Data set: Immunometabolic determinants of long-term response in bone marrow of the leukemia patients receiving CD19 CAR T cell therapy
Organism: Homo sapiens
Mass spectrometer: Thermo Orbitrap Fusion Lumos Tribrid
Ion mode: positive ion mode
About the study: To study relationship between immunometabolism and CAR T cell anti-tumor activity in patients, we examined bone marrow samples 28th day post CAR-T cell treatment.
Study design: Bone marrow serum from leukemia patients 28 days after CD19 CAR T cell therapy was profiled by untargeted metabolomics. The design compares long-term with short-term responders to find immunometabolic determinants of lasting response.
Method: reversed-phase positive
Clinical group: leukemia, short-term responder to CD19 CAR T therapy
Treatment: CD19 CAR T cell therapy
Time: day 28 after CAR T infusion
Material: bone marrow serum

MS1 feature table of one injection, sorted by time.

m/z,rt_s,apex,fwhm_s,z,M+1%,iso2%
408.2478,622,6.7e5,10,-,-,-
463.3419,622,6.3e5,3,-,-,-
634.4520,623,1.7e6,3,1,28,-
725.5209,623,1.5e6,8,2,77,-
669.9296,623,1.4e6,12,-,-,-
788.6080,623,1.1e6,72,-,-,-
673.5279,623,9.8e5,32,-,-,-
379.7427,623,9.7e5,20,-,-,-
813.6845,623,9.3e5,19,-,-,-
616.4385,623,6.3e5,3,-,-,-
630.4607,623,1.9e6,6,2,72,-
675.5433,623,1.8e6,44,1,41,-
744.5535,623,1.8e6,52,1,41,-
590.4265,623,1.6e6,3,-,-,-
730.5940,623,1.4e6,51,-,-,-
694.9356,623,1.1e6,12,-,-,-
941.5948,623,9.9e5,10,-,-,-
320.1678,624,3.0e6,10,2,44,-
178.2902,624,3.0e6,3,-,-,-
312.1622,624,2.7e6,13,2,40,-
552.3313,624,1.5e6,6,-,-,-
506.3603,624,1.4e6,16,1,47,-
734.5639,624,7.8e5,46,-,-,-
310.1626,624,7.5e5,11,-,-,-
631.4636,624,6.7e5,6,-,-,-
362.6241,624,6.3e5,12,-,-,-
552.8310,624,2.0e6,12,-,-,-
546.4002,624,1.3e6,4,-,-,-
321.1658,624,1.0e6,19,-,-,-
943.6113,624,7.6e5,9,2,79,-
787.6029,625,3.3e6,75,-,-,-
122.0964,625,2.3e6,54,-,-,-
141.9936,625,2.1e6,25,-,-,-
608.4478,625,1.7e6,7,2,51,-
165.9909,625,1.5e6,60,-,-,-
703.5078,625,1.4e6,7,2,106,-
524.3248,625,1.4e6,12,-,-,-
535.4001,625,1.3e6,5,-,-,-
403.1364,625,1.3e6,6,-,-,-
502.3737,625,1.1e6,5,-,-,-
812.6150,625,1.1e6,3,1,65,-
524.3338,625,1.1e6,8,-,-,-
762.5902,625,9.8e5,34,-,-,-
779.5398,625,9.8e5,8,-,-,-
768.5525,625,9.6e5,47,-,-,-
862.4954,625,8.4e5,14,-,-,-
405.1523,625,8.3e5,2,-,-,-
906.6723,625,7.7e5,4,-,-,-
524.3115,625,6.6e5,4,-,-,-
810.5928,626,4.5e6,79,-,-,-
311.1626,626,3.1e6,13,-,-,-
681.4286,626,1.5e6,13,-,-,-
1047.7331,626,1.2e6,8,1,69,-
626.2965,626,1.2e6,16,-,-,-
1305.9295,626,1.1e6,10,1,69,-
810.5263,626,9.3e5,7,-,-,-
142.9836,626,7.1e5,7,-,-,-
580.2915,626,6.9e5,14,2,52,-
363.1236,626,6.6e5,11,-,-,-
178.2871,626,3.6e6,3,-,-,-
438.2980,626,2.7e6,4,1,28,-
681.9299,626,2.4e6,17,1,59,-
683.4350,626,8.3e5,13,-,-,-
768.5876,626,7.0e5,8,-,-,-
228.2324,627,5.0e6,3,1,18,-
123.0804,627,3.2e6,9,-,-,-
527.3799,627,1.6e6,16,-,-,-
670.4308,627,1.3e6,11,-,-,-
581.2903,627,1.3e6,11,-,-,-
524.4174,627,1.2e6,8,-,-,-
112.5194,627,1.1e6,2,-,-,-
776.5556,627,8.1e5,5,2,146,-
553.3316,627,1.8e6,10,-,-,-
627.2950,627,1.7e6,16,1,53,-
811.5304,627,1.5e6,14,-,-,-
108.5175,627,1.3e6,25,-,-,-
693.9297,627,1.3e6,10,2,62,-
380.3005,627,9.8e5,3,-,-,-
178.2894,628,3.7e6,4,-,-,-
669.4264,628,9.5e5,19,-,-,-
113.0166,628,2.5e6,6,-,-,-
513.3873,628,6.6e5,6,-,-,-
553.1868,628,6.3e5,6,-,-,-
637.4940,629,2.0e6,2,-,-,-
101.5086,629,1.8e6,3,-,-,-
207.0175,629,1.6e6,53,-,-,-
112.5195,629,1.2e6,10,-,-,-
682.4310,629,2.0e6,13,-,-,-
644.4946,629,1.1e6,4,1,48,-
688.5201,629,9.2e5,3,-,-,-
401.7639,629,7.1e5,11,-,-,-
755.0422,629,7.1e5,6,-,-,-
1073.2107,629,6.3e5,3,-,-,-
681.4945,630,1.1e6,7,2,71,-
733.5180,630,7.9e5,7,-,-,-
465.3572,630,7.8e5,9,-,-,-
167.9864,630,6.5e5,55,-,-,-
123.0803,631,3.6e6,3,-,-,-
729.5906,631,2.9e6,62,-,-,-
886.4952,631,1.5e6,11,-,-,-
